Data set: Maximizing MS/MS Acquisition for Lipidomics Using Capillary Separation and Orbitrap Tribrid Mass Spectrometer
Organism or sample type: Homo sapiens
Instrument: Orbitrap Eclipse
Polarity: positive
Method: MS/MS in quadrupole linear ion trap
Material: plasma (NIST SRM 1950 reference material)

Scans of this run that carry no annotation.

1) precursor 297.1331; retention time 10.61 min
* [54.9190, 13]
* [56.9761, 7]
* [68.9641, 5]
* [71.0220, 3]
* [72.9850, 5]
* [80.9641, 9]
* [83.0780, 5]
* [85.0920, 4]
* [91.0800, 6]
* [93.0120, 3]
* [104.9801, 7]
* [107.0630, 4]
* [111.0530, 3]
* [123.1650, 5]
* [133.0480, 100]
* [151.0611, 3]
* [164.9691, 33]
* [225.0520, 13]
* [226.0710, 5]
* [227.0291, 24]
* [280.9690, 3]
* [283.0020, 5]

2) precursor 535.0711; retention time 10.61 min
* [84.0870, 28]
* [102.0360, 36]
* [123.0020, 26]
* [167.0101, 35]
* [184.1360, 26]
* [188.0731, 23]
* [201.9760, 22]
* [220.9081, 21]
* [225.1100, 22]
* [227.0700, 25]
* [238.9670, 34]
* [241.1570, 18]
* [299.0130, 23]
* [300.8981, 17]
* [325.6821, 22]
* [334.8201, 22]
* [440.0251, 48]
* [500.2350, 21]
* [507.1190, 18]
* [517.1740, 24]
* [518.0440, 49]
* [535.0790, 100]

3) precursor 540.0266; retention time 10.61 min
* [99.1110, 43]
* [169.0911, 46]
* [202.1380, 52]
* [210.0420, 68]
* [216.1820, 46]
* [299.0170, 53]
* [300.0551, 44]
* [300.8510, 75]
* [301.8311, 84]
* [302.1980, 51]
* [303.1090, 100]
* [318.2590, 41]
* [334.9910, 49]
* [338.3781, 44]
* [367.2920, 46]
* [385.0331, 47]
* [392.1530, 46]
* [477.3700, 60]
* [494.1450, 44]
* [504.2940, 65]
* [522.4451, 83]
* [531.9260, 52]

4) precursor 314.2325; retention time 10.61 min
* [57.0031, 6]
* [58.0421, 2]
* [59.9630, 4]
* [68.9630, 3]
* [78.9910, 6]
* [81.0881, 47]
* [82.9901, 3]
* [85.0101, 25]
* [91.0390, 97]
* [92.0831, 52]
* [100.0690, 5]
* [107.0960, 2]
* [123.1020, 6]
* [148.9870, 35]
* [149.9771, 30]
* [153.1190, 5]
* [225.1310, 100]
* [226.1080, 4]
* [255.2450, 5]

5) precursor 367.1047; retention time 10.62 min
* [56.9300, 4]
* [58.9771, 7]
* [84.9350, 5]
* [123.0200, 5]
* [144.9771, 4]
* [196.9560, 2]
* [203.0990, 100]
* [204.9670, 2]
* [226.0000, 25]
* [243.9920, 38]
* [246.9560, 2]
* [293.1971, 4]
* [307.2220, 3]
* [309.3751, 2]
* [326.0781, 3]
* [349.0180, 6]
* [349.3820, 3]

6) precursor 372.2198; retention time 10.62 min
* [73.0280, 50]
* [90.9930, 36]
* [101.0080, 42]
* [102.0851, 24]
* [111.0591, 67]
* [111.8781, 23]
* [123.0870, 23]
* [129.0121, 85]
* [130.0770, 38]
* [147.0191, 37]
* [148.0780, 33]
* [149.1261, 11]
* [158.1840, 15]
* [166.9720, 11]
* [176.0611, 100]
* [216.1451, 20]
* [265.1410, 11]
* [285.0381, 33]
* [285.9850, 50]
* [299.9690, 11]
* [301.9880, 18]
* [356.1000, 33]

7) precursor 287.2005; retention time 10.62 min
* [54.9480, 12]
* [56.9670, 8]
* [69.0570, 26]
* [85.1180, 7]
* [97.1340, 9]
* [98.9631, 36]
* [109.0590, 9]
* [111.1020, 19]
* [112.0630, 10]
* [113.0200, 13]
* [135.0011, 16]
* [135.9190, 14]
* [147.0001, 8]
* [160.9980, 12]
* [162.0121, 11]
* [171.0501, 8]
* [201.0791, 53]
* [202.0381, 100]
* [213.0730, 8]
* [227.1201, 11]
* [259.1100, 9]
* [269.0890, 13]

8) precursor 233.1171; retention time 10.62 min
* [56.9630, 100]
* [58.9620, 42]
* [69.0781, 37]
* [81.0191, 25]
* [93.0141, 43]
* [94.9871, 36]
* [105.0561, 29]
* [109.1140, 29]
* [133.1351, 75]
* [134.9740, 28]
* [145.1070, 45]
* [148.9950, 60]
* [159.0630, 70]
* [161.1080, 26]
* [163.1391, 31]
* [173.0890, 75]
* [175.0641, 36]
* [177.0160, 59]
* [187.0590, 46]
* [191.0190, 31]
* [205.1510, 64]
* [215.0200, 64]

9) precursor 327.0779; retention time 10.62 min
* [56.9011, 19]
* [69.0950, 7]
* [72.9440, 10]
* [80.9921, 17]
* [84.0521, 19]
* [91.0130, 7]
* [99.0430, 42]
* [102.0331, 13]
* [123.0940, 34]
* [143.1620, 29]
* [144.9951, 12]
* [172.1730, 7]
* [195.9951, 11]
* [202.0650, 20]
* [215.0970, 10]
* [216.1031, 11]
* [221.0390, 67]
* [225.0070, 37]
* [228.1541, 16]
* [234.0310, 7]
* [238.9960, 100]
* [293.1660, 7]

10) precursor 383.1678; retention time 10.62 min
* [80.9510, 54]
* [95.0220, 33]
* [109.0560, 35]
* [119.1230, 28]
* [121.1120, 55]
* [123.0241, 100]
* [125.0760, 31]
* [137.1231, 36]
* [143.0100, 32]
* [165.0640, 25]
* [202.0670, 35]
* [203.1720, 89]
* [216.0501, 37]
* [219.0910, 29]
* [242.0910, 31]
* [249.2490, 26]
* [251.1090, 27]
* [253.0410, 24]
* [309.1311, 43]
* [323.1160, 32]
* [326.9610, 28]
* [365.2040, 87]

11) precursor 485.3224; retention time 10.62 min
* [81.0170, 6]
* [83.9871, 6]
* [102.0700, 68]
* [123.0941, 34]
* [128.0721, 8]
* [166.1840, 6]
* [184.0921, 100]
* [202.1080, 39]
* [284.2240, 22]
* [285.1880, 20]
* [294.9171, 6]
* [302.2770, 16]
* [335.1810, 5]
* [337.1821, 7]
* [351.1660, 5]
* [367.3380, 5]
* [385.2250, 58]
* [411.0950, 5]
* [424.1811, 5]
* [429.0420, 6]
* [467.0471, 6]
* [468.2150, 8]

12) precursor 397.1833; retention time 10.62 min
* [69.0530, 34]
* [98.9760, 53]
* [101.0620, 36]
* [119.0360, 100]
* [121.0740, 49]
* [123.0550, 75]
* [133.0541, 46]
* [193.0241, 40]
* [197.0410, 35]
* [201.9490, 34]
* [207.1840, 89]
* [209.1300, 71]
* [219.1331, 43]
* [223.2190, 34]
* [235.1881, 40]
* [237.0851, 77]
* [249.0880, 36]
* [251.1280, 32]
* [304.8860, 36]
* [323.0870, 37]
* [339.2250, 61]
* [362.0131, 33]
